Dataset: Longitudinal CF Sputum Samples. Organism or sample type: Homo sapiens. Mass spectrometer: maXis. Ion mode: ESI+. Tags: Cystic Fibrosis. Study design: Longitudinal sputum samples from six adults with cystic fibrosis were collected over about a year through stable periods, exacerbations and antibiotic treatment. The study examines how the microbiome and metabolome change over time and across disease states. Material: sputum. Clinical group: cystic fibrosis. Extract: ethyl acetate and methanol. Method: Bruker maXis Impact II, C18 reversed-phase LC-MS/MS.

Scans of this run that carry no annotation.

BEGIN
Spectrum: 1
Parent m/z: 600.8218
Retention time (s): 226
ProductMz | Intensity
---: | ---:
116.074 | 522
297.194 | 368
333.681 | 643
382.211 | 1000
382.714 | 458
438.231 | 469
444.264 | 330
472.254 | 551
535.288 | 562
569.312 | 374
END

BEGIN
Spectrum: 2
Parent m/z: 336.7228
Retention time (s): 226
ProductMz | Intensity
---: | ---:
132.104 | 219
155.081 | 193
157.111 | 162
169.112 | 197
187.145 | 177
197.106 | 167
214.129 | 313
299.218 | 1000
300.219 | 224
327.213 | 569
END

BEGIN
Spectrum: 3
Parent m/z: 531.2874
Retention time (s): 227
ProductMz | Intensity
---: | ---:
86.100 | 127
120.083 | 411
127.055 | 122
143.120 | 96
171.113 | 97
215.141 | 1000
216.146 | 150
239.116 | 92
272.177 | 86
531.290 | 94
END

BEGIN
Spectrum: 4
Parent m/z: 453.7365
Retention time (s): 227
ProductMz | Intensity
---: | ---:
86.099 | 194
120.083 | 196
173.130 | 1000
185.056 | 152
201.124 | 214
202.083 | 177
230.078 | 383
254.162 | 300
417.243 | 278
451.227 | 341
END

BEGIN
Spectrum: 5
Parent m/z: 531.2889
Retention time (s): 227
ProductMz | Intensity
---: | ---:
84.087 | 120
86.099 | 106
120.084 | 305
129.106 | 121
215.140 | 1000
216.141 | 140
263.138 | 215
267.111 | 104
409.178 | 101
424.221 | 110
END

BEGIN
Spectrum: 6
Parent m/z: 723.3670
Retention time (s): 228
ProductMz | Intensity
---: | ---:
185.165 | 906
213.160 | 1000
229.157 | 152
272.170 | 178
300.194 | 147
377.150 | 142
476.216 | 166
710.866 | 153
721.379 | 121
723.366 | 870
END

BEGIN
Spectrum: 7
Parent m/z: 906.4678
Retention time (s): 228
ProductMz | Intensity
---: | ---:
581.326 | 98
653.238 | 103
674.111 | 90
680.341 | 108
767.033 | 90
902.509 | 783
902.865 | 130
903.512 | 843
904.516 | 338
906.470 | 1000
END

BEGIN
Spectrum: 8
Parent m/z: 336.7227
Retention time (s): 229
ProductMz | Intensity
---: | ---:
132.103 | 95
155.082 | 100
169.108 | 223
197.105 | 343
214.132 | 218
282.193 | 220
299.218 | 1000
300.220 | 202
327.212 | 498
328.218 | 101
END

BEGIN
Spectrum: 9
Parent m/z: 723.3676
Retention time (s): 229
ProductMz | Intensity
---: | ---:
185.164 | 1000
213.161 | 570
214.165 | 152
229.156 | 169
300.193 | 191
536.223 | 154
672.439 | 230
717.364 | 191
720.363 | 150
723.367 | 988
END

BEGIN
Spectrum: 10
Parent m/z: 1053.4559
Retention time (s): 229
ProductMz | Intensity
---: | ---:
419.218 | 83
478.201 | 120
704.328 | 120
705.326 | 90
833.359 | 233
834.366 | 218
869.349 | 101
964.411 | 82
1050.584 | 86
1053.459 | 1000
END

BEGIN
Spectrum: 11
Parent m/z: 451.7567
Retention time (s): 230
ProductMz | Intensity
---: | ---:
173.130 | 1000
174.133 | 88
201.123 | 79
237.135 | 104
254.162 | 208
302.168 | 97
351.697 | 106
373.232 | 66
384.202 | 63
401.230 | 126
END

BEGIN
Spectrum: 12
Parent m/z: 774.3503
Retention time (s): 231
ProductMz | Intensity
---: | ---:
86.102 | 193
273.070 | 199
342.098 | 139
388.097 | 739
389.098 | 203
473.183 | 373
501.182 | 1000
502.182 | 210
572.217 | 585
573.219 | 225
END

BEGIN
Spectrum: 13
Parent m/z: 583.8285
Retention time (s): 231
ProductMz | Intensity
---: | ---:
118.088 | 542
189.126 | 842
200.105 | 940
212.103 | 949
299.174 | 560
325.187 | 545
413.212 | 705
453.244 | 852
524.280 | 435
526.295 | 1000
END

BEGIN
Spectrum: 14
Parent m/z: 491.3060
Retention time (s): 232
ProductMz | Intensity
---: | ---:
84.048 | 327
120.084 | 345
129.103 | 369
173.128 | 492
201.123 | 1000
203.144 | 590
215.139 | 564
284.130 | 516
468.358 | 407
486.257 | 310
END

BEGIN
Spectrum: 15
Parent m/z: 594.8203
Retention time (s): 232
ProductMz | Intensity
---: | ---:
89.074 | 267
183.074 | 287
189.127 | 328
200.102 | 1000
214.117 | 359
453.242 | 282
526.299 | 381
527.297 | 366
536.278 | 279
594.818 | 947
END

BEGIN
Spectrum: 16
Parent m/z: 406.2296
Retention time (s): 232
ProductMz | Intensity
---: | ---:
86.101 | 353
127.088 | 1000
155.083 | 988
169.132 | 271
173.132 | 246
197.124 | 270
211.114 | 244
245.182 | 304
252.133 | 238
294.185 | 255
END

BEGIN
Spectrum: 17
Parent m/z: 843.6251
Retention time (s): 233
ProductMz | Intensity
---: | ---:
229.154 | 198
311.167 | 12
725.168 | 11
796.431 | 14
832.576 | 11
833.422 | 18
839.611 | 23
840.769 | 15
841.369 | 19
843.627 | 1000
END

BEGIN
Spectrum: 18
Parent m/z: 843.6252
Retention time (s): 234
ProductMz | Intensity
---: | ---:
229.155 | 142
230.153 | 14
230.179 | 16
514.234 | 11
794.376 | 13
811.317 | 21
838.986 | 11
839.870 | 15
841.425 | 10
843.628 | 1000
END

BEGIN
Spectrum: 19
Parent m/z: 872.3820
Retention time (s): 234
ProductMz | Intensity
---: | ---:
229.147 | 69
251.112 | 48
279.130 | 98
424.704 | 46
530.245 | 45
643.263 | 64
843.627 | 53
868.930 | 50
870.476 | 78
872.382 | 1000
END

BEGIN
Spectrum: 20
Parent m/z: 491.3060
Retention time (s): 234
ProductMz | Intensity
---: | ---:
86.101 | 442
87.103 | 284
102.059 | 387
203.141 | 852
256.128 | 264
263.137 | 372
284.124 | 1000
383.278 | 294
468.361 | 583
486.256 | 253
END

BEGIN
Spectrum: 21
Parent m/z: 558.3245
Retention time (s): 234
ProductMz | Intensity
---: | ---:
86.100 | 463
120.084 | 566
129.103 | 405
215.139 | 1000
216.142 | 249
229.152 | 233
243.135 | 687
279.172 | 234
283.136 | 259
415.254 | 405
END

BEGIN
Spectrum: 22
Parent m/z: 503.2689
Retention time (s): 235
ProductMz | Intensity
---: | ---:
120.083 | 423
197.094 | 454
201.127 | 866
202.081 | 355
214.118 | 401
329.143 | 967
397.208 | 563
417.249 | 397
453.722 | 451
503.262 | 1000
END

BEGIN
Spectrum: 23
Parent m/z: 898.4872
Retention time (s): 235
ProductMz | Intensity
---: | ---:
429.257 | 50
438.234 | 206
636.291 | 60
654.305 | 157
654.349 | 57
754.433 | 288
755.430 | 76
767.391 | 249
768.392 | 118
898.485 | 1000
END

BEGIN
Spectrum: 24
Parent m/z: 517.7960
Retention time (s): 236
ProductMz | Intensity
---: | ---:
102.057 | 643
120.082 | 388
173.130 | 1000
201.087 | 529
201.124 | 627
215.137 | 223
219.098 | 301
233.150 | 205
385.241 | 171
489.316 | 196
END

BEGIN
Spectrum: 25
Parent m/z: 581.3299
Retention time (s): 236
ProductMz | Intensity
---: | ---:
129.105 | 313
226.122 | 180
233.149 | 390
511.359 | 174
517.331 | 165
528.630 | 154
547.779 | 170
548.283 | 176
556.777 | 214
581.330 | 1000
END

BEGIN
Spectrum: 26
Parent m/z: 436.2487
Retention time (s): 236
ProductMz | Intensity
---: | ---:
110.074 | 1000
129.106 | 454
136.080 | 667
165.057 | 378
182.081 | 408
239.117 | 300
267.109 | 333
386.176 | 466
393.855 | 502
433.214 | 532
END

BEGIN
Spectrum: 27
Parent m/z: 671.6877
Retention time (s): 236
ProductMz | Intensity
---: | ---:
120.084 | 91
166.088 | 141
251.121 | 82
263.138 | 1000
264.142 | 174
323.170 | 88
396.174 | 113
408.159 | 114
509.210 | 99
586.304 | 77
END

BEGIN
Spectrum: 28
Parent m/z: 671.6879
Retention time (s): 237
ProductMz | Intensity
---: | ---:
120.083 | 62
166.088 | 61
212.139 | 67
251.120 | 74
263.139 | 1000
264.141 | 143
279.112 | 56
323.170 | 114
408.159 | 65
585.298 | 63
END

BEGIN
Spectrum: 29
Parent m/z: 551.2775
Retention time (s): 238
ProductMz | Intensity
---: | ---:
86.102 | 572
110.074 | 299
120.081 | 408
129.102 | 435
166.087 | 373
189.125 | 1000
201.126 | 364
215.140 | 253
342.651 | 260
514.204 | 294
END

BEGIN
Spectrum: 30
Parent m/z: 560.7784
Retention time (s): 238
ProductMz | Intensity
---: | ---:
136.078 | 285
223.107 | 943
231.171 | 292
251.101 | 1000
287.134 | 420
380.143 | 941
381.141 | 259
398.164 | 631
480.215 | 335
493.230 | 301
END

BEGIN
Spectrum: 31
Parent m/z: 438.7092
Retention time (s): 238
ProductMz | Intensity
---: | ---:
110.074 | 1000
120.082 | 488
136.077 | 681
165.059 | 352
182.081 | 591
231.123 | 275
267.108 | 439
321.166 | 303
393.854 | 262
433.212 | 588
END

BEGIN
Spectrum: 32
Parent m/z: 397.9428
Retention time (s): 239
ProductMz | Intensity
---: | ---:
110.075 | 1000
120.083 | 556
189.106 | 174
231.120 | 414
239.115 | 165
258.140 | 178
267.110 | 301
321.169 | 231
350.842 | 190
384.189 | 252
END

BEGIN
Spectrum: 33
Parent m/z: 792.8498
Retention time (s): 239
ProductMz | Intensity
---: | ---:
229.155 | 1000
373.133 | 71
455.178 | 117
530.257 | 83
559.230 | 166
585.305 | 93
653.713 | 76
680.270 | 76
699.239 | 98
789.416 | 92
END

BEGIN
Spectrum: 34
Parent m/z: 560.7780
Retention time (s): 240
ProductMz | Intensity
---: | ---:
132.104 | 201
223.108 | 1000
231.170 | 193
251.102 | 538
287.137 | 235
380.144 | 859
381.148 | 197
398.166 | 550
493.228 | 199
497.233 | 225
END

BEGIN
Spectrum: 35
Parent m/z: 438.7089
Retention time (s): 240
ProductMz | Intensity
---: | ---:
110.074 | 1000
120.083 | 438
136.078 | 775
165.056 | 258
182.084 | 428
231.123 | 324
267.110 | 302
335.162 | 262
384.193 | 329
433.218 | 342
END

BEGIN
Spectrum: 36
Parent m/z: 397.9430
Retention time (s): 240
ProductMz | Intensity
---: | ---:
110.076 | 1000
120.081 | 371
231.127 | 248
252.144 | 249
267.106 | 239
321.162 | 185
378.686 | 174
384.188 | 499
394.190 | 220
395.203 | 175
END

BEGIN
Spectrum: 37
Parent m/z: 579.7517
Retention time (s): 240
ProductMz | Intensity
---: | ---:
86.111 | 122
129.107 | 173
223.104 | 159
464.665 | 218
500.215 | 286
523.200 | 333
523.707 | 327
524.218 | 169
577.325 | 124
579.753 | 1000
END

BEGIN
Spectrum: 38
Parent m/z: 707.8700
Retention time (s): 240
ProductMz | Intensity
---: | ---:
231.171 | 482
415.251 | 1000
416.255 | 464
549.772 | 340
562.318 | 356
583.781 | 488
584.277 | 509
592.789 | 581
640.821 | 396
707.874 | 499
END

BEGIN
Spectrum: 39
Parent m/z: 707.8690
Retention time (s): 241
ProductMz | Intensity
---: | ---:
231.169 | 474
415.256 | 1000
416.258 | 304
562.321 | 295
583.777 | 338
592.787 | 233
640.329 | 348
640.822 | 402
649.330 | 260
707.872 | 722
END

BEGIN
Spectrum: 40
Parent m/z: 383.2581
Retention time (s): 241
ProductMz | Intensity
---: | ---:
120.083 | 366
123.092 | 321
136.078 | 382
219.182 | 308
229.154 | 499
277.116 | 443
304.212 | 1000
304.712 | 387
336.170 | 334
367.199 | 509
END

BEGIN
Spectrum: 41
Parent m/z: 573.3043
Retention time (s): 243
ProductMz | Intensity
---: | ---:
129.103 | 406
141.105 | 135
169.098 | 387
201.123 | 1000
229.118 | 161
330.162 | 148
346.191 | 133
497.262 | 409
497.606 | 291
497.941 | 223
END

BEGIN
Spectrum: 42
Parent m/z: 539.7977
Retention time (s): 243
ProductMz | Intensity
---: | ---:
129.104 | 159
189.126 | 135
212.103 | 339
263.138 | 398
297.156 | 1000
298.160 | 147
325.152 | 547
325.186 | 390
438.234 | 202
453.247 | 268
END

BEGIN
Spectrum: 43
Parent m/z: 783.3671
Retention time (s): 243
ProductMz | Intensity
---: | ---:
183.150 | 233
205.098 | 226
211.143 | 588
369.141 | 1000
370.139 | 188
415.235 | 649
416.238 | 146
466.190 | 532
551.281 | 155
579.275 | 248
END

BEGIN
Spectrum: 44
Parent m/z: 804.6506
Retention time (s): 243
ProductMz | Intensity
---: | ---:
136.078 | 544
415.240 | 299
437.246 | 1000
550.325 | 569
621.374 | 561
625.671 | 342
672.341 | 516
740.350 | 526
784.436 | 441
785.371 | 336
END

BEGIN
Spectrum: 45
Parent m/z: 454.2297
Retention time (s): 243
ProductMz | Intensity
---: | ---:
120.088 | 257
211.139 | 154
229.154 | 1000
230.078 | 368
230.158 | 174
245.184 | 182
301.815 | 168
302.147 | 272
343.160 | 215
379.182 | 171
END

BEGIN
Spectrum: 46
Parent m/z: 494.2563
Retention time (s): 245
ProductMz | Intensity
---: | ---:
110.074 | 379
136.078 | 249
155.084 | 266
208.072 | 247
225.099 | 1000
235.118 | 265
240.172 | 219
410.708 | 211
424.706 | 504
425.207 | 207
END

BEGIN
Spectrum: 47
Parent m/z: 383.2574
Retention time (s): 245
ProductMz | Intensity
---: | ---:
83.055 | 211
113.063 | 160
126.134 | 70
174.151 | 93
186.149 | 95
300.219 | 111
304.211 | 1000
304.713 | 339
346.224 | 110
358.257 | 72
END

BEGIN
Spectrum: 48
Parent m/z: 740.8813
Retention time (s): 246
ProductMz | Intensity
---: | ---:
187.107 | 117
225.104 | 188
226.103 | 68
470.294 | 96
471.302 | 77
614.284 | 118
639.812 | 94
640.319 | 120
696.352 | 122
740.883 | 1000
END

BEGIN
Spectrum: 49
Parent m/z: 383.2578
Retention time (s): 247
ProductMz | Intensity
---: | ---:
83.053 | 727
113.063 | 240
127.078 | 118
174.151 | 276
186.150 | 268
300.219 | 207
304.210 | 1000
304.714 | 814
305.215 | 131
346.222 | 242
END

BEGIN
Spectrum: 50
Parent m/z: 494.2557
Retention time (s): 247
ProductMz | Intensity
---: | ---:
110.074 | 192
136.077 | 199
203.139 | 301
208.069 | 202
225.098 | 1000
240.170 | 202
268.164 | 207
372.169 | 182
424.702 | 767
425.209 | 222
END

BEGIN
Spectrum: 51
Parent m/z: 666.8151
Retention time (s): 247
ProductMz | Intensity
---: | ---:
104.057 | 361
233.094 | 358
251.105 | 1000
457.212 | 318
485.229 | 789
485.725 | 405
486.214 | 259
541.764 | 677
542.264 | 343
658.316 | 455
END

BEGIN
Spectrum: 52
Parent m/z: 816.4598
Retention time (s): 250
ProductMz | Intensity
---: | ---:
272.175 | 154
297.153 | 138
300.171 | 153
315.170 | 263
428.245 | 137
501.242 | 207
586.337 | 203
596.321 | 226
614.333 | 291
816.461 | 1000
END

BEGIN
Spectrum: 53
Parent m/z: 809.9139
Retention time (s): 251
ProductMz | Intensity
---: | ---:
415.254 | 679
416.250 | 120
562.318 | 263
694.823 | 149
737.871 | 147
742.359 | 176
742.869 | 243
751.367 | 249
751.888 | 142
809.915 | 1000
END

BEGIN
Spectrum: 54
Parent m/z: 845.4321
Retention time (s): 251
ProductMz | Intensity
---: | ---:
415.255 | 554
416.253 | 131
562.320 | 192
563.322 | 92
721.350 | 59
777.873 | 68
786.897 | 61
836.419 | 96
843.437 | 63
845.433 | 1000
END

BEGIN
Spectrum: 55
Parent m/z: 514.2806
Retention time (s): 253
ProductMz | Intensity
---: | ---:
118.090 | 622
171.117 | 714
201.124 | 714
203.100 | 1000
284.194 | 885
302.167 | 691
312.156 | 604
356.222 | 673
379.231 | 940
506.270 | 719
END

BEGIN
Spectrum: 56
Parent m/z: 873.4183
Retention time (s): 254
ProductMz | Intensity
---: | ---:
231.058 | 86
388.099 | 302
473.182 | 228
501.181 | 656
502.181 | 264
572.218 | 1000
573.226 | 181
643.257 | 713
644.263 | 241
756.343 | 169
END

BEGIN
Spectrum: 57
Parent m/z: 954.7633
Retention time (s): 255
ProductMz | Intensity
---: | ---:
116.075 | 368
458.238 | 223
535.286 | 213
614.332 | 261
615.333 | 271
729.388 | 1000
730.395 | 491
731.386 | 204
876.449 | 264
877.463 | 207
END

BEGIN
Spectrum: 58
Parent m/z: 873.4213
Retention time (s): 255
ProductMz | Intensity
---: | ---:
256.170 | 110
373.242 | 122
388.099 | 352
473.191 | 213
501.181 | 660
572.217 | 670
573.221 | 243
643.252 | 1000
756.332 | 189
867.263 | 113
END

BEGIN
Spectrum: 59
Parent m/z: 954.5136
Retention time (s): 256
ProductMz | Intensity
---: | ---:
116.073 | 296
458.230 | 196
585.309 | 195
615.327 | 224
729.392 | 1000
730.390 | 477
742.378 | 307
780.078 | 170
876.453 | 320
877.460 | 192
END

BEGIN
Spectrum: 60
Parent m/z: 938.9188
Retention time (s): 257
ProductMz | Intensity
---: | ---:
231.166 | 164
310.211 | 110
376.128 | 111
441.307 | 1000
482.823 | 133
627.363 | 117
730.385 | 106
872.865 | 224
873.380 | 172
931.099 | 115
END

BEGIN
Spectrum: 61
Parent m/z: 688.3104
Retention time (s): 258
ProductMz | Intensity
---: | ---:
104.060 | 324
159.091 | 1000
240.099 | 575
301.155 | 478
318.127 | 256
318.175 | 336
343.140 | 258
371.141 | 518
529.220 | 312
557.217 | 208
END

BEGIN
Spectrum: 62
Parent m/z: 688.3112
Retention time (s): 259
ProductMz | Intensity
---: | ---:
104.056 | 215
159.093 | 1000
240.099 | 520
290.133 | 307
301.153 | 392
318.127 | 215
318.180 | 203
371.136 | 250
529.224 | 177
557.216 | 252
END

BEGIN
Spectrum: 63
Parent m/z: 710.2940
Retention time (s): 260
ProductMz | Intensity
---: | ---:
102.072 | 117
120.082 | 131
129.107 | 117
136.078 | 198
242.143 | 155
313.227 | 125
497.755 | 117
597.210 | 573
598.207 | 161
710.297 | 1000
END

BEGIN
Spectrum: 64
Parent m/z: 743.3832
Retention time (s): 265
ProductMz | Intensity
---: | ---:
133.088 | 43
136.081 | 54
215.139 | 1000
216.141 | 94
229.154 | 47
328.221 | 178
505.758 | 43
626.339 | 44
637.297 | 44
END

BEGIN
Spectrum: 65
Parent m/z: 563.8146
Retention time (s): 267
ProductMz | Intensity
---: | ---:
86.102 | 404
120.084 | 458
173.131 | 617
254.160 | 589
302.169 | 791
312.152 | 1000
351.700 | 782
379.240 | 588
397.243 | 418
407.227 | 994
END

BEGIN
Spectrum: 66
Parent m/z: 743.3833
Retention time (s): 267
ProductMz | Intensity
---: | ---:
133.089 | 109
155.102 | 87
215.140 | 1000
216.146 | 142
328.226 | 215
603.858 | 94
646.163 | 94
672.391 | 92
683.935 | 87
732.689 | 90
END

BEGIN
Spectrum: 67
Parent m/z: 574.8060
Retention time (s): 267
ProductMz | Intensity
---: | ---:
133.087 | 204
166.090 | 125
177.111 | 126
178.118 | 84
302.171 | 119
375.207 | 79
380.238 | 76
525.269 | 135
525.772 | 198
574.807 | 1000
END

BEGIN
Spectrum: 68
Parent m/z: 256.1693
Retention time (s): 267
ProductMz | Intensity
---: | ---:
118.924 | 58
128.064 | 70
152.063 | 912
152.096 | 58
165.071 | 945
166.076 | 556
167.087 | 1000
168.087 | 74
168.102 | 77
169.065 | 59
END

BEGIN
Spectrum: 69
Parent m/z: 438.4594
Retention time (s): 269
ProductMz | Intensity
---: | ---:
110.075 | 1000
120.083 | 436
123.045 | 395
136.076 | 701
165.058 | 444
267.106 | 270
383.687 | 278
384.190 | 594
393.861 | 271
433.211 | 606
END

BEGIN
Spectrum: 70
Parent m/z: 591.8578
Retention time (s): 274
ProductMz | Intensity
---: | ---:
89.063 | 130
90.065 | 128
102.071 | 301
117.093 | 134
133.087 | 1000
175.091 | 106
177.115 | 415
221.135 | 134
283.173 | 168
353.222 | 91
END

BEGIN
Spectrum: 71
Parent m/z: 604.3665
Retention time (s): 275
ProductMz | Intensity
---: | ---:
102.070 | 140
124.084 | 146
133.088 | 1000
155.102 | 129
166.092 | 190
177.113 | 417
219.121 | 124
239.148 | 132
283.172 | 217
327.207 | 114
END

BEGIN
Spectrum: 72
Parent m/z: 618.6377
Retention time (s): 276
ProductMz | Intensity
---: | ---:
87.048 | 191
89.064 | 358
124.080 | 354
133.089 | 1000
146.096 | 261
168.107 | 559
177.114 | 891
199.127 | 192
265.166 | 257
283.171 | 198
END

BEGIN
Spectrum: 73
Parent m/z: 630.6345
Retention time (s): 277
ProductMz | Intensity
---: | ---:
89.062 | 230
133.088 | 1000
146.094 | 302
159.102 | 124
166.094 | 149
177.113 | 980
221.140 | 200
222.145 | 114
283.183 | 117
327.203 | 185
END

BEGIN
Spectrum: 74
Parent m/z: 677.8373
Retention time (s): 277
ProductMz | Intensity
---: | ---:
89.063 | 286
102.069 | 135
133.089 | 1000
155.100 | 153
161.117 | 139
177.111 | 444
177.142 | 139
221.140 | 259
263.138 | 344
283.175 | 153
END

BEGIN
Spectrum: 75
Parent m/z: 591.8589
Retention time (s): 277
ProductMz | Intensity
---: | ---:
89.062 | 150
124.082 | 160
133.088 | 1000
144.077 | 123
146.095 | 222
177.114 | 506
186.135 | 103
203.106 | 136
266.172 | 103
276.160 | 111
END

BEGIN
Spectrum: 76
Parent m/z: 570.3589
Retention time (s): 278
ProductMz | Intensity
---: | ---:
89.064 | 187
133.088 | 513
155.102 | 177
177.111 | 483
199.129 | 192
215.139 | 1000
221.141 | 204
233.160 | 198
261.160 | 219
570.363 | 173
END

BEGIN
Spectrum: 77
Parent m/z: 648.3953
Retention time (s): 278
ProductMz | Intensity
---: | ---:
102.071 | 199
133.088 | 1000
146.097 | 244
166.092 | 128
175.097 | 154
177.115 | 604
219.117 | 109
221.135 | 390
265.166 | 234
283.171 | 169
END

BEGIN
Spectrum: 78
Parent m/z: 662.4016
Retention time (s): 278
ProductMz | Intensity
---: | ---:
89.062 | 304
117.094 | 168
133.087 | 1000
134.091 | 151
146.093 | 169
175.097 | 306
177.114 | 608
221.134 | 284
232.129 | 145
283.172 | 214
END

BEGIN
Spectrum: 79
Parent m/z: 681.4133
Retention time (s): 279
ProductMz | Intensity
---: | ---:
89.063 | 298
133.087 | 945
144.079 | 228
177.113 | 1000
199.123 | 296
221.138 | 333
239.148 | 276
283.178 | 296
327.201 | 252
371.227 | 232
END

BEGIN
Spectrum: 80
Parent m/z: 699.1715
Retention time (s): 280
ProductMz | Intensity
---: | ---:
89.065 | 147
131.074 | 203
133.088 | 1000
146.093 | 232
175.093 | 165
177.115 | 803
199.129 | 168
221.137 | 215
283.178 | 183
327.201 | 186
END

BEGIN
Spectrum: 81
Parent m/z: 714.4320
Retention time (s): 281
ProductMz | Intensity
---: | ---:
89.066 | 190
102.069 | 220
124.082 | 177
133.088 | 1000
168.106 | 155
177.112 | 783
188.105 | 207
219.126 | 193
221.140 | 396
397.237 | 239
END

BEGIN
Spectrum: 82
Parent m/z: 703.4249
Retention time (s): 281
ProductMz | Intensity
---: | ---:
131.075 | 103
133.089 | 1000
159.100 | 137
177.114 | 601
210.115 | 99
213.158 | 97
221.139 | 387
265.164 | 106
283.175 | 176
327.198 | 98
END

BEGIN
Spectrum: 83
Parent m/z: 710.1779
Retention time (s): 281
ProductMz | Intensity
---: | ---:
89.065 | 203
117.094 | 142
131.072 | 166
133.088 | 1000
175.098 | 134
177.113 | 596
178.115 | 156
199.125 | 225
245.140 | 100
283.175 | 277
END

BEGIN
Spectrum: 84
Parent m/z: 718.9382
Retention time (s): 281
ProductMz | Intensity
---: | ---:
117.094 | 125
124.082 | 264
133.089 | 688
146.098 | 139
177.113 | 1000
178.120 | 131
221.140 | 152
265.161 | 196
283.180 | 192
577.518 | 138
END

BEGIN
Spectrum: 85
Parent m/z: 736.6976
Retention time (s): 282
ProductMz | Intensity
---: | ---:
89.063 | 231
133.089 | 1000
175.097 | 133
177.114 | 683
199.123 | 195
212.132 | 134
221.140 | 204
229.151 | 145
243.150 | 164
459.275 | 159
END

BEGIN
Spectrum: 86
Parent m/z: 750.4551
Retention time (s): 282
ProductMz | Intensity
---: | ---:
89.063 | 140
133.089 | 776
146.095 | 130
166.089 | 125
175.099 | 138
177.113 | 1000
221.138 | 323
254.142 | 172
265.165 | 254
283.178 | 146
END

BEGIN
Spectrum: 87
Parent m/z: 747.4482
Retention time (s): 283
ProductMz | Intensity
---: | ---:
89.063 | 412
117.093 | 211
133.089 | 1000
144.079 | 155
146.096 | 212
155.107 | 162
177.111 | 900
221.141 | 325
283.177 | 184
605.543 | 245
END

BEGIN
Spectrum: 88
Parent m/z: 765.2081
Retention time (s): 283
ProductMz | Intensity
---: | ---:
89.063 | 232
102.073 | 153
117.093 | 250
131.071 | 150
133.088 | 1000
155.103 | 130
175.099 | 138
177.113 | 543
178.116 | 132
221.138 | 275
END

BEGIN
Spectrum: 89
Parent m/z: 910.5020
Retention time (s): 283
ProductMz | Intensity
---: | ---:
169.133 | 955
229.153 | 938
425.282 | 662
426.275 | 277
458.234 | 383
459.242 | 254
486.233 | 1000
583.287 | 277
682.356 | 850
683.349 | 364
END

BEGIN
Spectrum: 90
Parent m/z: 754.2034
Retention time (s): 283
ProductMz | Intensity
---: | ---:
133.088 | 1000
134.092 | 74
146.095 | 261
177.112 | 471
199.126 | 125
221.138 | 279
237.129 | 73
243.155 | 101
283.185 | 84
397.243 | 115
END

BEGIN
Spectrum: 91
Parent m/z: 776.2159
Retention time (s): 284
ProductMz | Intensity
---: | ---:
87.046 | 185
124.086 | 193
133.087 | 586
177.113 | 1000
178.117 | 185
219.125 | 231
221.140 | 527
265.162 | 304
283.173 | 257
309.191 | 179
END

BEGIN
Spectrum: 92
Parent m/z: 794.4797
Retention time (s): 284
ProductMz | Intensity
---: | ---:
102.073 | 178
115.077 | 161
133.088 | 1000
168.108 | 328
177.114 | 957
178.118 | 164
221.137 | 637
283.178 | 252
309.189 | 229
371.227 | 164
END

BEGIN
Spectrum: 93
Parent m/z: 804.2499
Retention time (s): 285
ProductMz | Intensity
---: | ---:
89.067 | 156
133.089 | 1000
175.097 | 257
177.113 | 460
188.104 | 122
199.123 | 145
221.142 | 116
283.167 | 118
410.989 | 118
648.251 | 136
END

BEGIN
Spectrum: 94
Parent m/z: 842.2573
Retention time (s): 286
ProductMz | Intensity
---: | ---:
113.062 | 156
133.088 | 1000
168.109 | 137
175.099 | 181
177.112 | 553
199.128 | 146
210.117 | 162
221.139 | 449
229.155 | 163
309.190 | 146
END

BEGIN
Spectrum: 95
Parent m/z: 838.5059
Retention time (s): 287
ProductMz | Intensity
---: | ---:
124.081 | 135
133.090 | 441
134.089 | 208
177.115 | 1000
219.134 | 144
221.136 | 359
229.153 | 244
243.154 | 137
265.168 | 147
750.393 | 151
END

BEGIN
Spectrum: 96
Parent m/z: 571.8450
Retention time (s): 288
ProductMz | Intensity
---: | ---:
89.063 | 542
102.071 | 174
124.082 | 157
133.087 | 1000
159.101 | 142
177.114 | 405
221.144 | 159
239.151 | 90
283.179 | 153
349.179 | 98
END

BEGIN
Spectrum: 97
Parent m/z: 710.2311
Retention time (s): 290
ProductMz | Intensity
---: | ---:
80.058 | 107
89.063 | 229
102.070 | 95
117.094 | 167
133.088 | 1000
144.079 | 82
146.094 | 83
177.113 | 254
221.140 | 88
283.181 | 111
END

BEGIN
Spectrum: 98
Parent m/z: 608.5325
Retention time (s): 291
ProductMz | Intensity
---: | ---:
80.058 | 162
89.065 | 407
102.070 | 103
133.087 | 1000
135.098 | 148
159.104 | 117
177.114 | 507
190.115 | 113
221.140 | 197
283.172 | 132
END

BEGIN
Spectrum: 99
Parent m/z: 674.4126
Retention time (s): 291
ProductMz | Intensity
---: | ---:
87.048 | 157
89.063 | 162
124.083 | 134
133.088 | 1000
146.095 | 163
177.112 | 760
221.137 | 239
239.147 | 107
265.167 | 115
283.175 | 233
END

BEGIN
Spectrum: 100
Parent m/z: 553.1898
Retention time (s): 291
ProductMz | Intensity
---: | ---:
80.059 | 288
87.046 | 207
89.063 | 574
111.077 | 140
124.082 | 175
133.087 | 1000
177.114 | 372
221.137 | 255
229.110 | 165
239.160 | 152
END

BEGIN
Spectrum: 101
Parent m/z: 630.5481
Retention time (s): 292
ProductMz | Intensity
---: | ---:
89.063 | 200
124.081 | 301
131.071 | 136
133.090 | 679
146.095 | 144
155.099 | 251
175.099 | 176
177.113 | 1000
221.137 | 356
239.149 | 114
END

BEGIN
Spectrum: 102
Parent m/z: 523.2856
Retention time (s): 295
ProductMz | Intensity
---: | ---:
110.073 | 143
129.103 | 96
131.070 | 100
177.114 | 105
348.187 | 131
404.473 | 92
467.222 | 187
467.257 | 95
479.245 | 126
523.286 | 1000
END

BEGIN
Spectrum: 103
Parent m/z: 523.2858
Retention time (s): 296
ProductMz | Intensity
---: | ---:
160.044 | 85
184.073 | 88
209.119 | 85
254.160 | 103
347.937 | 87
355.426 | 102
373.017 | 104
467.222 | 95
479.265 | 90
523.287 | 1000
END

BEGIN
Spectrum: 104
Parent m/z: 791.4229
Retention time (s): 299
ProductMz | Intensity
---: | ---:
120.084 | 140
184.098 | 153
395.219 | 107
603.529 | 134
605.547 | 1000
606.547 | 344
607.558 | 108
720.064 | 114
751.903 | 131
791.419 | 434
END

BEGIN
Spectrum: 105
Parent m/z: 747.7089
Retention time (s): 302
ProductMz | Intensity
---: | ---:
159.079 | 224
246.092 | 857
247.088 | 183
333.120 | 266
603.529 | 183
606.547 | 206
703.369 | 223
705.378 | 171
741.694 | 233
747.704 | 1000
END

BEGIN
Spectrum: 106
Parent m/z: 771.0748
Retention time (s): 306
ProductMz | Intensity
---: | ---:
160.103 | 103
171.112 | 107
195.073 | 103
251.159 | 115
379.241 | 124
467.798 | 155
618.491 | 130
666.311 | 113
696.386 | 113
771.073 | 1000
END

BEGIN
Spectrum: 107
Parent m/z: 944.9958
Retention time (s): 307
ProductMz | Intensity
---: | ---:
309.185 | 392
326.178 | 439
554.276 | 406
778.101 | 360
808.942 | 771
852.429 | 374
895.444 | 369
911.420 | 397
926.468 | 430
944.997 | 1000
END

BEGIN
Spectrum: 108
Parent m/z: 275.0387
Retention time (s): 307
ProductMz | Intensity
---: | ---:
89.043 | 67
123.002 | 217
124.010 | 79
124.998 | 48
128.065 | 45
129.069 | 133
158.978 | 1000
159.982 | 83
160.975 | 583
205.097 | 44
END

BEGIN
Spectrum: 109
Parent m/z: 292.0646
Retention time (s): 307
ProductMz | Intensity
---: | ---:
123.001 | 48
125.001 | 41
128.063 | 90
129.072 | 155
130.074 | 69
145.067 | 63
158.979 | 1000
159.984 | 55
160.974 | 734
END

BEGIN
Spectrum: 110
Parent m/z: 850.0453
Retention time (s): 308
ProductMz | Intensity
---: | ---:
89.079 | 91
237.135 | 120
455.225 | 106
618.810 | 139
714.770 | 96
765.507 | 106
802.860 | 100
807.998 | 1000
836.730 | 125
850.047 | 136
END

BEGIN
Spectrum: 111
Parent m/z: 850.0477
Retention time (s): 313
ProductMz | Intensity
---: | ---:
130.084 | 103
136.076 | 107
166.091 | 188
235.137 | 109
451.279 | 129
493.255 | 110
697.066 | 113
807.996 | 1000
809.004 | 182
832.942 | 114
END

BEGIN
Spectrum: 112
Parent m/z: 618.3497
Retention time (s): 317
ProductMz | Intensity
---: | ---:
129.105 | 638
133.089 | 671
164.922 | 658
199.192 | 604
221.136 | 651
425.014 | 631
426.237 | 597
503.288 | 1000
530.626 | 705
582.340 | 645
END

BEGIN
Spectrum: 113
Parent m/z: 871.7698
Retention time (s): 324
ProductMz | Intensity
---: | ---:
203.083 | 81
260.107 | 77
292.130 | 52
345.197 | 187
373.191 | 172
428.229 | 58
504.234 | 102
703.374 | 72
774.412 | 86
871.770 | 1000
END

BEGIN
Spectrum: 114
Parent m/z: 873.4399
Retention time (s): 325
ProductMz | Intensity
---: | ---:
175.093 | 114
203.083 | 107
260.103 | 133
345.196 | 133
373.191 | 225
374.188 | 85
504.236 | 151
831.424 | 115
871.432 | 575
871.769 | 1000
END

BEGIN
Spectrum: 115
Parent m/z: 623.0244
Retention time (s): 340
ProductMz | Intensity
---: | ---:
321.207 | 646
329.964 | 555
354.042 | 613
455.986 | 708
477.988 | 579
530.931 | 469
533.297 | 498
540.003 | 862
608.897 | 665
623.025 | 1000
END

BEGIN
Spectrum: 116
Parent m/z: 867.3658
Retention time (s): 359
ProductMz | Intensity
---: | ---:
302.138 | 76
437.197 | 108
453.166 | 1000
453.301 | 61
454.170 | 261
455.167 | 260
456.177 | 71
604.530 | 60
611.538 | 60
624.342 | 49
END

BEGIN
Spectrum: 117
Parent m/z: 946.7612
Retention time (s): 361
ProductMz | Intensity
---: | ---:
253.103 | 135
257.121 | 97
437.187 | 117
441.299 | 117
530.329 | 118
625.320 | 97
692.042 | 101
892.020 | 111
943.991 | 1000
944.979 | 180
END

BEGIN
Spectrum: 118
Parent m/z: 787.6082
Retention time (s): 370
ProductMz | Intensity
---: | ---:
184.074 | 165
603.532 | 245
604.545 | 97
605.546 | 1000
606.554 | 358
787.610 | 51
END
